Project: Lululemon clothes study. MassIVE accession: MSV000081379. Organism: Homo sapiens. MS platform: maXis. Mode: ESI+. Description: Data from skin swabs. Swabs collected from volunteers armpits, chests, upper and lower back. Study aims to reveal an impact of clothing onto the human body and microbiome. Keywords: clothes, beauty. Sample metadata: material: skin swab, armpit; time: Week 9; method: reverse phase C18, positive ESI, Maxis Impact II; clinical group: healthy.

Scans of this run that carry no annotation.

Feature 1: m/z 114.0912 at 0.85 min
"m/z","Abundance"
"114.0928","999"

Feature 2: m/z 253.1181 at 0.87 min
"m/z","Abundance"
"131.0531","166"
"139.0376","189"
"181.0729","144"
"183.1152","155"
"189.9335","33"
"191.9948","100"
"192.0941","166"
"198.9272","128"
"206.0426","117"
"206.1340","128"
"207.1073","166"
"212.0864","178"
"217.1422","161"
"219.0569","144"
"227.1083","128"
"234.9570","117"
"253.1154","999"

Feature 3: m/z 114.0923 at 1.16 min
"m/z","Abundance"
"85.0633","401"
"114.0925","999"

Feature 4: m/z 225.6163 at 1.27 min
"m/z","Abundance"
"76.0390","999"
"76.0563","491"
"95.0492","475"
"105.0395","475"
"109.0655","410"
"114.0907","491"
"114.9688","524"
"115.0777","508"
"127.0747","688"
"133.0991","508"
"135.0823","491"
"149.1345","590"
"162.0273","639"
"162.1135","475"
"165.0107","442"
"167.1099","442"
"178.1317","442"
"179.0499","442"
"207.1445","442"
"209.1529","655"
"209.1961","524"
"211.0957","557"

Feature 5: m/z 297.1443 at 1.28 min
"m/z","Abundance"
"116.0711","80"
"121.1021","268"
"123.0825","174"
"130.1018","174"
"139.0528","246"
"191.0549","152"
"191.0824","152"
"197.0441","210"
"203.0378","138"
"207.0213","174"
"227.2884","195"
"227.9795","174"
"237.0925","116"
"263.1137","166"
"267.1183","109"
"269.0780","195"
"279.0871","159"
"279.1437","159"
"279.1936","203"
"281.1469","188"
"295.1513","145"
"297.1425","999"

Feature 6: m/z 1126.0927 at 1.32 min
"m/z","Abundance"
"130.0678","62"
"132.1085","67"
"146.0595","57"
"188.0712","668"
"189.0810","105"
"205.0690","65"
"205.0971","999"
"205.1364","81"
"206.1007","297"
"206.1341","77"
"227.0814","69"
"247.9308","60"
"370.2635","79"
"410.1800","69"
"642.0195","60"
"677.9725","84"
"790.9853","60"
"876.3626","67"
"918.1405","60"
"922.0107","453"
"923.0089","110"
"942.0757","62"

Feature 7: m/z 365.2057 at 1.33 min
"m/z","Abundance"
"97.0419","119"
"130.0519","119"
"132.0766","130"
"146.0643","119"
"170.0602","241"
"180.0373","103"
"183.0972","103"
"188.0705","999"
"189.0753","241"
"190.0544","122"
"190.0763","103"
"205.0450","122"
"205.0975","750"
"206.0989","226"
"207.0271","100"
"221.9817","103"
"231.1720","100"
"247.1100","107"
"297.1014","103"
"319.2876","107"
"324.9994","115"
"363.2196","111"

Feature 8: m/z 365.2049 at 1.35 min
"m/z","Abundance"
"132.0879","93"
"142.0655","84"
"146.0354","98"
"146.0571","84"
"154.0728","96"
"170.0602","148"
"183.0668","78"
"186.8966","87"
"188.0712","999"
"189.0771","159"
"202.0968","93"
"205.0205","84"
"205.0978","498"
"206.1102","101"
"207.0587","78"
"230.0892","81"
"251.1031","81"
"260.1471","81"
"265.1464","84"
"319.1808","90"
"331.0443","78"
"349.1489","75"

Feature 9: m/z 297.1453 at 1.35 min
"m/z","Abundance"
"114.0908","74"
"139.0528","106"
"140.0550","119"
"141.0963","115"
"165.0900","86"
"166.0844","139"
"176.0356","74"
"177.0543","106"
"182.9967","90"
"183.0726","115"
"183.0992","999"
"183.1222","111"
"184.1071","119"
"191.0798","78"
"221.0895","98"
"229.0422","131"
"244.0547","82"
"257.0503","98"
"274.1422","86"
"277.1145","119"
"279.1371","74"
"297.1455","364"

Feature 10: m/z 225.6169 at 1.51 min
"m/z","Abundance"
"76.0198","144"
"76.0528","199"
"85.0302","215"
"109.1009","177"
"114.0913","999"
"137.0218","166"
"144.0926","182"
"149.0955","182"
"155.0730","166"
"162.0231","298"
"164.0195","199"
"173.1358","182"
"174.1064","204"
"178.0838","160"
"179.0525","182"
"184.1001","166"
"191.1096","166"
"202.0174","204"
"206.0882","149"
"209.0750","160"
"213.1113","166"
"214.1213","171"

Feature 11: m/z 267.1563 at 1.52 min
"m/z","Abundance"
"99.0472","169"
"101.0751","190"
"118.0966","176"
"129.0522","176"
"137.0801","211"
"167.0712","162"
"177.0224","56"
"181.0620","197"
"198.0489","127"
"209.0491","169"
"231.1990","42"
"246.0684","190"
"246.9063","113"
"249.1708","176"
"251.0763","120"
"254.9821","239"
"265.1526","197"
"267.1559","999"

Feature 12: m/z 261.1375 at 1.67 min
"m/z","Abundance"
"87.0567","454"
"95.0551","500"
"132.0810","530"
"132.1014","999"
"136.0818","484"
"137.0942","500"
"144.0687","424"
"149.1005","409"
"166.9916","348"
"169.0541","666"
"170.0784","454"
"171.1007","409"
"188.0692","439"
"195.0950","500"
"226.1039","394"
"227.1625","681"
"233.0683","378"
"243.0322","484"
"243.0571","378"
"244.0360","378"
"245.0935","514"
"246.0968","409"

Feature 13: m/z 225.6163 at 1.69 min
"m/z","Abundance"
"76.0256","319"
"76.0419","310"
"83.0785","294"
"85.0273","369"
"115.0734","319"
"116.0130","436"
"127.0802","268"
"129.0907","302"
"144.0147","411"
"144.0806","260"
"146.0053","268"
"162.0208","999"
"164.0578","302"
"174.1048","588"
"182.0818","470"
"186.0915","268"
"191.1237","286"
"207.9794","260"
"209.1166","428"
"213.1155","730"
"214.1213","302"
"219.7824","352"

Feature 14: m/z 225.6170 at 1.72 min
"m/z","Abundance"
"76.0399","962"
"85.0284","159"
"116.0173","444"
"123.0802","159"
"124.0077","185"
"127.1094","169"
"136.0746","159"
"144.0110","159"
"144.0996","169"
"144.1355","174"
"162.0231","999"
"162.1111","354"
"173.0964","174"
"174.1015","349"
"178.0811","174"
"182.0852","185"
"191.1071","159"
"194.0503","190"
"204.0235","159"
"207.1362","185"
"213.1134","248"
"214.1221","190"

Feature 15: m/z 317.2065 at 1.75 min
"m/z","Abundance"
"98.0942","168"
"113.0952","175"
"126.0899","146"
"130.0866","255"
"147.1155","197"
"149.0615","211"
"157.0708","168"
"158.1158","190"
"173.1305","160"
"187.0680","146"
"189.0069","139"
"203.0983","306"
"220.1073","204"
"223.0866","226"
"254.1528","153"
"256.0836","160"
"273.0583","153"
"280.1593","153"
"283.0132","262"
"301.1413","190"
"315.0668","226"
"317.2081","999"

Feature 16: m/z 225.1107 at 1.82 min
"m/z","Abundance"
"109.0634","221"
"114.1013","285"
"121.0998","214"
"125.0900","157"
"137.0941","200"
"143.1093","150"
"156.0640","207"
"162.0184","136"
"165.1360","157"
"166.0945","178"
"167.0686","164"
"176.8237","136"
"177.0436","86"
"185.0415","178"
"191.1044","157"
"194.0920","114"
"197.1307","243"
"206.0910","150"
"208.0713","200"
"209.0894","193"
"225.1072","999"

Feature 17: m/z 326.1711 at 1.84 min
"m/z","Abundance"
"110.0723","135"
"129.0995","120"
"151.0544","116"
"156.0788","112"
"167.0680","143"
"198.0094","108"
"203.1056","96"
"213.1212","204"
"248.1876","100"
"254.1653","112"
"257.0882","143"
"260.1787","112"
"264.1739","127"
"265.0583","131"
"281.1465","108"
"282.1777","96"
"283.1603","104"
"307.0934","100"
"307.1178","131"
"308.1560","100"
"310.3581","116"
"326.1701","999"

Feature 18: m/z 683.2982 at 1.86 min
"m/z","Abundance"
"110.0737","314"
"138.0633","182"
"171.0859","258"
"239.1122","176"
"249.1391","207"
"261.0693","214"
"285.1187","390"
"286.1203","264"
"298.1239","226"
"379.1289","195"
"386.1618","201"
"399.0473","201"
"420.1407","189"
"440.4974","201"
"508.2524","283"
"509.2424","214"
"510.4234","189"
"604.6773","245"
"620.0724","201"
"665.2908","182"
"681.5538","195"
"683.3049","999"

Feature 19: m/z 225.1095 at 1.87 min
"m/z","Abundance"
"82.0650","280"
"86.9896","136"
"109.0862","208"
"113.0591","256"
"127.0779","136"
"141.9598","248"
"149.1319","216"
"165.0923","152"
"166.1121","208"
"180.0717","72"
"181.0860","232"
"181.1047","152"
"188.1480","136"
"197.0690","192"
"199.0926","208"
"207.1385","224"
"209.1555","144"
"210.0406","144"
"225.1115","999"

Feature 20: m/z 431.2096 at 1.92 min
"m/z","Abundance"
"111.0799","215"
"129.0646","280"
"130.0472","254"
"147.0767","368"
"183.0475","267"
"202.0570","184"
"209.0289","180"
"221.0375","158"
"222.0458","180"
"240.1229","272"
"240.1519","184"
"243.0645","153"
"257.1492","999"
"258.1577","478"
"268.0934","294"
"269.0768","210"
"275.1581","767"
"310.1058","197"
"329.1155","526"
"355.0857","158"
"373.1066","180"
"415.1148","184"

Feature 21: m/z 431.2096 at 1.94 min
"m/z","Abundance"
"111.0805","265"
"125.0945","102"
"129.0645","93"
"130.0521","104"
"183.0464","229"
"201.0544","152"
"219.0629","161"
"221.0433","102"
"240.1201","104"
"243.0652","104"
"252.0901","96"
"257.1512","999"
"258.1517","189"
"259.1546","220"
"269.0850","192"
"269.0992","124"
"275.1615","322"
"276.1239","121"
"327.1350","200"
"329.1082","234"
"374.1026","133"
"415.1205","116"

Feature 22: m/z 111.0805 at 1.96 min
"m/z","Abundance"
"111.0488","196"
"111.0669","133"
"111.0816","999"

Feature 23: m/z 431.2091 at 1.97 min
"m/z","Abundance"
"111.0621","71"
"111.0806","286"
"129.0646","81"
"130.0501","92"
"147.0759","93"
"173.0569","71"
"183.0467","137"
"201.0533","111"
"243.0591","96"
"251.0824","59"
"251.1075","64"
"257.1505","999"
"259.1522","82"
"269.0821","92"
"275.1607","254"
"286.0733","55"
"310.1010","107"
"329.1160","74"
"371.1271","60"
"373.1020","113"
"415.1087","93"
"415.2041","56"

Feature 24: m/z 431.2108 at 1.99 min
"m/z","Abundance"
"101.0708","190"
"111.0801","627"
"128.1106","163"
"129.0654","195"
"147.0774","163"
"183.0428","237"
"201.0510","362"
"219.0826","190"
"221.0440","186"
"226.0883","163"
"251.1026","186"
"257.1494","999"
"268.0976","200"
"271.0883","218"
"275.1574","409"
"276.0801","274"
"286.1010","195"
"310.1194","190"
"329.1095","293"
"373.1086","270"
"374.1348","167"
"415.1127","163"

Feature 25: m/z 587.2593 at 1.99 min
"m/z","Abundance"
"161.0789","182"
"175.0903","190"
"199.0416","174"
"252.0863","111"
"275.1574","190"
"309.1657","222"
"310.1540","206"
"311.1581","539"
"312.1624","174"
"312.1909","174"
"313.0542","182"
"313.1132","999"
"314.1198","333"
"314.1545","222"
"315.1198","230"
"316.1803","166"
"319.1583","293"
"384.1350","174"
"495.2529","285"
"501.1807","143"
"501.2183","230"
"585.2032","230"

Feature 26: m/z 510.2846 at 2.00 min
"m/z","Abundance"
"101.0788","44"
"111.0797","226"
"122.0290","66"
"122.0458","61"
"128.1033","43"
"129.0672","90"
"129.0723","98"
"130.0482","147"
"147.0772","102"
"173.0644","50"
"236.1334","126"
"237.1324","50"
"239.1364","56"
"240.1218","81"
"257.1485","612"
"258.1501","98"
"266.1547","43"
"275.1597","999"
"276.1661","74"
"297.1451","40"

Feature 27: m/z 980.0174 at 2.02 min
"m/z","Abundance"
"111.0813","107"
"183.0433","70"
"251.0667","87"
"257.1499","461"
"258.1527","93"
"258.2014","61"
"268.0951","93"
"275.1596","999"
"276.1623","172"
"310.1113","84"
"312.1888","90"
"329.1132","84"
"371.1165","73"
"373.1035","104"
"415.1104","79"
"459.1785","134"
"501.1842","289"
"587.2578","720"
"588.2651","178"
"589.2485","75"
"861.4175","108"
"862.4031","137"

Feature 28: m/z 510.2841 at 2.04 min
"m/z","Abundance"
"111.0879","290"
"167.0698","282"
"169.0563","242"
"203.0488","242"
"228.1084","459"
"236.1308","226"
"237.1228","242"
"238.1235","290"
"239.0525","258"
"247.7391","306"
"253.0778","226"
"257.1421","919"
"262.1096","290"
"275.1589","999"
"276.1600","266"
"297.1401","475"
"302.1231","234"
"306.1413","234"
"311.1397","290"
"402.1202","290"
"495.2050","274"
"508.2454","290"

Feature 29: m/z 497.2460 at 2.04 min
"m/z","Abundance"
"104.1066","69"
"111.0900","71"
"151.0495","87"
"162.0225","176"
"169.0607","176"
"169.0900","78"
"228.0964","73"
"275.1152","69"
"279.0966","69"
"279.1324","123"
"280.1135","91"
"284.1027","73"
"287.1351","75"
"297.0973","119"
"297.1411","999"
"298.1450","318"
"299.1522","110"
"335.2127","71"
"357.2054","107"
"403.2352","78"
"406.7339","71"
"494.5848","71"

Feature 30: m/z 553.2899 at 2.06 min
"m/z","Abundance"
"111.0839","100"
"130.0492","203"
"147.0822","225"
"155.0779","94"
"161.0591","97"
"162.0217","369"
"239.1411","125"
"257.0309","97"
"257.1491","688"
"262.1096","425"
"275.1226","180"
"275.1617","999"
"276.1619","119"
"279.1355","766"
"280.1415","169"
"281.1350","139"
"291.0923","139"
"293.1190","103"
"297.1412","191"
"351.1681","117"
"505.4285","114"
"537.1691","125"

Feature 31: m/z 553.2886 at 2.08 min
"m/z","Abundance"
"111.0818","119"
"162.0241","218"
"174.0831","123"
"220.0808","115"
"257.1508","452"
"262.1076","317"
"262.1810","131"
"275.1620","480"
"276.0877","127"
"277.2040","127"
"279.1367","999"
"280.1355","119"
"293.1214","159"
"296.1169","123"
"297.1442","198"
"301.1759","119"
"309.1423","155"
"337.0995","159"
"338.1548","119"
"370.9074","127"
"526.2244","123"
"550.7711","139"

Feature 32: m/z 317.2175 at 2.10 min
"m/z","Abundance"
"102.0667","85"
"114.1014","85"
"116.0713","79"
"124.0011","87"
"127.0893","108"
"158.0511","148"
"159.0753","114"
"165.1540","82"
"174.1278","95"
"188.0336","79"
"189.1356","182"
"192.0417","140"
"198.1163","85"
"204.0476","132"
"215.1134","79"
"236.1490","85"
"239.1792","100"
"256.1570","85"
"291.0736","82"
"299.2208","90"
"300.1904","92"
"317.2198","999"

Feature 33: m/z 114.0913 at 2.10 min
"m/z","Abundance"
"114.0917","999"

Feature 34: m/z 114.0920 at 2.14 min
"m/z","Abundance"
"113.0634","166"
"113.0994","155"
"113.9588","132"
"114.0917","999"

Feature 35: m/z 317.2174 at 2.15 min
"m/z","Abundance"
"128.1082","130"
"129.1110","100"
"130.0472","93"
"158.0437","183"
"159.0496","103"
"172.0891","80"
"172.1074","176"
"188.0708","110"
"189.1328","120"
"193.0917","87"
"198.0853","87"
"199.1068","133"
"203.1029","113"
"204.0497","183"
"214.1038","90"
"227.1112","93"
"233.0620","83"
"241.0862","90"
"256.1600","113"
"282.1804","170"
"298.1249","107"
"317.2175","999"

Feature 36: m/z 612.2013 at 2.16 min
"m/z","Abundance"
"177.0316","229"
"199.0688","213"
"199.0984","161"
"200.1028","161"
"211.0243","297"
"211.0724","219"
"235.0212","401"
"243.0412","182"
"249.0859","172"
"265.1364","177"
"267.1116","234"
"291.1414","182"
"329.1733","166"
"339.1496","213"
"341.1037","166"
"404.6886","198"
"421.0821","182"
"421.3011","166"
"594.1884","463"
"604.6141","182"
"610.3126","198"
"612.2008","999"

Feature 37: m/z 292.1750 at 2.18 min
"m/z","Abundance"
"97.1014","77"
"116.0181","48"
"144.0115","40"
"162.0228","254"
"179.0494","999"
"180.0556","88"
"292.1756","55"

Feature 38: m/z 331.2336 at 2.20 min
"m/z","Abundance"
"102.0566","212"
"111.0923","230"
"124.1120","188"
"137.0606","375"
"149.0553","333"
"150.0650","315"
"167.0695","363"
"168.0406","206"
"178.0733","182"
"195.0310","194"
"197.0833","218"
"200.1002","212"
"201.1007","194"
"201.1664","194"
"203.1485","200"
"211.0639","218"
"219.1335","206"
"245.1591","315"
"246.1029","188"
"278.1431","218"
"315.1564","424"
"331.2343","999"

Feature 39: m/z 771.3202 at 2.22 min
"m/z","Abundance"
"162.0216","94"
"179.0485","678"
"180.0513","52"
"293.1536","999"
"294.1549","193"

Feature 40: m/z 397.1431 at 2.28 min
"m/z","Abundance"
"151.0766","231"
"151.0962","231"
"156.0665","239"
"188.0717","322"
"203.0519","305"
"209.0487","305"
"209.0775","883"
"209.1182","322"
"211.0884","248"
"215.1395","248"
"218.0815","231"
"234.0816","347"
"245.9872","248"
"257.1714","264"
"312.0869","223"
"314.1096","248"
"337.1783","272"
"367.3947","256"
"387.6531","248"
"388.8657","223"
"395.1388","248"
"397.1429","999"

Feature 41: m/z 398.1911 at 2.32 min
"m/z","Abundance"
"99.0552","222"
"116.0700","252"
"163.1078","311"
"167.0687","215"
"184.0747","266"
"185.0827","259"
"195.1144","296"
"203.0292","237"
"233.0894","229"
"239.0899","207"
"247.1474","215"
"283.1775","207"
"287.0816","266"
"291.1517","266"
"292.1652","474"
"319.2127","252"
"325.1284","244"
"326.2066","222"
"341.1570","207"
"352.1915","259"
"389.2139","296"
"398.1931","999"

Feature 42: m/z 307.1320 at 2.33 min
"m/z","Abundance"
"83.0783","40"
"111.0803","58"
"111.0964","41"
"116.0172","108"
"129.0943","70"
"139.0493","61"
"144.0123","140"
"151.0521","53"
"157.0882","39"
"162.0229","916"
"162.0485","38"
"163.0252","139"
"179.0492","757"
"180.0528","85"
"182.0522","52"
"214.0899","154"
"235.1828","38"
"287.2097","37"
"290.1080","100"
"307.1329","999"

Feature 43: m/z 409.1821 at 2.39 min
"m/z","Abundance"
"98.0685","246"
"120.0784","260"
"136.1024","226"
"159.0711","349"
"162.0639","185"
"170.0937","219"
"180.1038","198"
"184.0701","198"
"196.1224","233"
"215.0399","185"
"221.0505","192"
"229.1443","192"
"243.1417","205"
"248.0965","219"
"289.1465","198"
"309.2014","205"
"326.0694","212"
"343.1401","198"
"362.1569","198"
"382.1594","219"
"407.1675","308"
"409.1870","999"

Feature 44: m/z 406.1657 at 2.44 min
"m/z","Abundance"
"95.0803","349"
"100.1204","383"
"123.0825","430"
"133.0601","372"
"181.1023","372"
"187.1144","349"
"189.0535","418"
"191.1363","453"
"205.1219","395"
"207.1369","999"
"219.0185","360"
"219.1158","418"
"251.1729","337"
"262.1649","337"
"266.1168","337"
"273.1539","383"
"308.1977","546"
"309.1774","372"
"315.1245","383"
"354.2426","337"
"386.2392","383"
"397.6846","372"

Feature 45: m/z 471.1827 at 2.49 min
"m/z","Abundance"
"107.8874","180"
"109.0614","180"
"147.1107","213"
"173.0808","200"
"173.1096","200"
"181.0862","273"
"217.0454","206"
"227.0753","240"
"234.0828","246"
"236.1673","213"
"283.1555","213"
"284.1619","240"
"301.0411","200"
"301.1448","193"
"303.1213","200"
"309.1388","240"
"309.1983","226"
"374.2187","206"
"455.2399","206"
"468.1538","206"
"469.2835","400"
"471.1837","999"

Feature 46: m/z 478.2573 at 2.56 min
"m/z","Abundance"
"90.0625","151"
"139.0761","147"
"139.1136","257"
"161.0919","147"
"175.1302","160"
"186.0858","188"
"219.1331","151"
"241.1417","367"
"242.1460","206"
"251.1266","225"
"262.1316","344"
"264.1254","174"
"268.1539","151"
"271.0969","165"
"307.1702","170"
"355.2097","165"
"390.1466","156"
"446.1749","165"
"468.7437","179"
"476.2101","156"
"476.2498","513"
"478.2600","999"

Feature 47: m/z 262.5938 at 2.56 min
"m/z","Abundance"
"107.0806","611"
"136.1164","376"
"145.0957","376"
"171.0951","588"
"181.1235","505"
"188.0660","400"
"189.1080","364"
"191.0997","376"
"193.0721","435"
"197.2200","529"
"201.1294","364"
"205.0857","400"
"207.1328","458"
"209.1552","505"
"217.0099","411"
"229.1081","364"
"232.0535","364"
"242.0827","400"
"243.1031","517"
"244.1662","423"
"245.1599","376"
"246.1841","999"

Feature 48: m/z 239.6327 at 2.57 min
"m/z","Abundance"
"76.0384","472"
"85.0302","618"
"104.0195","545"
"116.0153","781"
"137.1035","545"
"143.0856","999"
"144.1069","490"
"159.0914","436"
"159.1090","600"
"160.0978","509"
"161.0390","654"
"161.0896","436"
"162.0211","817"
"162.1098","472"
"163.0214","527"
"171.0537","636"
"181.1104","618"
"188.1210","618"
"203.1070","654"
"223.1222","563"
"232.1328","472"
"238.1045","472"

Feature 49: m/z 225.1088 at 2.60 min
"m/z","Abundance"
"93.0658","148"
"99.0434","176"
"107.0761","137"
"109.1176","159"
"111.0776","148"
"119.0509","198"
"125.0924","170"
"127.0826","137"
"147.1156","181"
"151.1183","187"
"153.0839","187"
"167.0997","137"
"178.0707","203"
"179.0873","192"
"191.0991","148"
"191.1444","176"
"205.1204","137"
"207.1358","154"
"209.0897","198"
"209.1144","148"
"209.1511","170"
"225.1115","999"

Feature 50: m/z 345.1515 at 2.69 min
"m/z","Abundance"
"99.0490","79"
"117.0728","79"
"143.0685","72"
"151.0420","69"
"155.0724","79"
"163.0744","72"
"183.0501","82"
"194.1221","77"
"199.0475","74"
"199.1908","77"
"201.1123","94"
"215.1380","79"
"225.0925","148"
"227.1828","74"
"255.0962","72"
"287.0911","89"
"289.1145","82"
"303.0822","79"
"313.1117","92"
"343.1750","94"
"343.2045","74"
"345.1509","999"

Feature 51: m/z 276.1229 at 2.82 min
"m/z","Abundance"
"80.8771","86"
"97.9939","83"
"111.0812","999"
"111.1051","115"
"112.0840","83"
"115.0779","89"
"116.0048","83"
"137.0618","112"
"151.0490","86"
"160.0250","83"
"169.0600","133"
"180.1365","89"
"181.1054","127"
"185.0221","98"
"202.1069","163"
"218.1151","92"
"221.0441","89"
"228.0870","92"
"234.0700","106"
"256.9263","124"
"269.1204","130"
"270.1231","109"

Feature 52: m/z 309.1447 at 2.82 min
"m/z","Abundance"
"107.0866","146"
"117.0927","112"
"121.1002","127"
"139.0507","258"
"139.1118","107"
"140.0529","136"
"169.0854","141"
"176.0703","112"
"181.1054","161"
"182.1225","127"
"195.1232","136"
"199.1214","107"
"203.0723","127"
"207.1278","107"
"218.1592","136"
"220.1315","107"
"275.1696","127"
"276.2074","180"
"291.1305","156"
"293.1327","127"
"293.1535","122"
"309.1455","999"

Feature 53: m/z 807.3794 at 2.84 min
"m/z","Abundance"
"111.0803","124"
"129.0655","112"
"240.1226","105"
"251.1054","226"
"257.1472","335"
"258.1537","126"
"269.1170","153"
"270.0786","95"
"287.1275","207"
"299.0979","85"
"336.1638","109"
"337.1433","95"
"402.2169","85"
"423.1533","87"
"446.2398","180"
"507.2425","126"
"533.2262","102"
"551.1765","131"
"551.2376","999"
"552.2449","190"
"572.2131","85"
"679.2174","87"

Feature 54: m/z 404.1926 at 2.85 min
"m/z","Abundance"
"111.0794","556"
"112.0831","352"
"129.0663","579"
"130.0723","329"
"133.1014","363"
"142.0275","329"
"149.0762","601"
"164.0656","420"
"171.1527","318"
"198.1128","340"
"217.0895","352"
"220.0868","318"
"230.1346","534"
"241.1390","420"
"247.1037","340"
"251.1056","352"
"257.1436","601"
"269.1155","999"
"275.1046","670"
"287.1290","624"
"353.2351","329"
"389.1488","340"

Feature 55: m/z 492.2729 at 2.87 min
"m/z","Abundance"
"98.0606","340"
"153.1248","239"
"179.1429","232"
"181.0535","449"
"201.0673","290"
"227.0270","261"
"237.0941","232"
"255.1615","463"
"262.1387","253"
"283.1523","253"
"294.0844","246"
"302.6912","246"
"333.0759","261"
"339.1145","253"
"367.1234","232"
"368.1621","290"
"410.1389","311"
"429.1632","275"
"453.4946","282"
"488.9367","261"
"490.2751","369"
"492.2762","999"

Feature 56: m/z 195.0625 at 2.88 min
"m/z","Abundance"
"114.1297","95"
"120.0807","95"
"133.1036","135"
"173.0519","75"
"177.0568","95"
"178.0652","67"
"178.1184","83"
"195.0620","999"

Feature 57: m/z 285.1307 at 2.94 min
"m/z","Abundance"
"95.0860","208"
"110.1036","141"
"161.0615","194"
"165.0941","241"
"167.0350","148"
"167.0685","188"
"167.1045","188"
"171.1003","215"
"180.0423","194"
"185.0387","208"
"210.1099","134"
"238.1789","148"
"240.1870","174"
"243.0939","255"
"248.1343","215"
"249.1454","188"
"251.1286","181"
"261.1144","188"
"266.1359","181"
"268.1539","141"
"283.1402","161"
"285.1320","999"

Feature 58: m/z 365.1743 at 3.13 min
"m/z","Abundance"
"130.0472","516"
"166.0483","699"
"177.0330","516"
"179.0494","732"
"180.0639","649"
"180.1146","582"
"183.1070","549"
"189.0315","816"
"216.1264","483"
"219.0992","483"
"222.0794","766"
"225.1347","500"
"255.0902","516"
"263.1362","599"
"291.2195","516"
"302.1442","500"
"310.2180","483"
"329.1408","533"
"338.0997","649"
"347.1624","500"
"349.1929","999"
"363.1509","832"

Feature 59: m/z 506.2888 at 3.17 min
"m/z","Abundance"
"85.0245","111"
"131.0447","152"
"144.1042","99"
"163.0798","99"
"177.0953","124"
"186.0589","121"
"187.0736","118"
"243.1408","99"
"244.0639","114"
"245.1416","105"
"263.0896","99"
"266.1005","118"
"269.1744","331"
"270.1769","99"
"281.1169","102"
"289.1618","118"
"293.1443","145"
"294.1498","105"
"307.1847","111"
"308.1907","102"
"504.2878","133"
"506.2894","999"

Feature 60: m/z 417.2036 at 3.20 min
"m/z","Abundance"
"93.0753","92"
"123.1200","98"
"156.0988","101"
"162.0615","124"
"173.0911","113"
"174.0724","95"
"177.0859","95"
"179.0498","113"
"186.1212","115"
"189.0359","170"
"200.0676","156"
"200.0852","124"
"233.0761","127"
"233.1410","95"
"241.1851","124"
"243.0909","115"
"247.0283","101"
"269.1235","118"
"284.1449","98"
"303.0996","999"
"304.1043","234"
"417.2025","537"
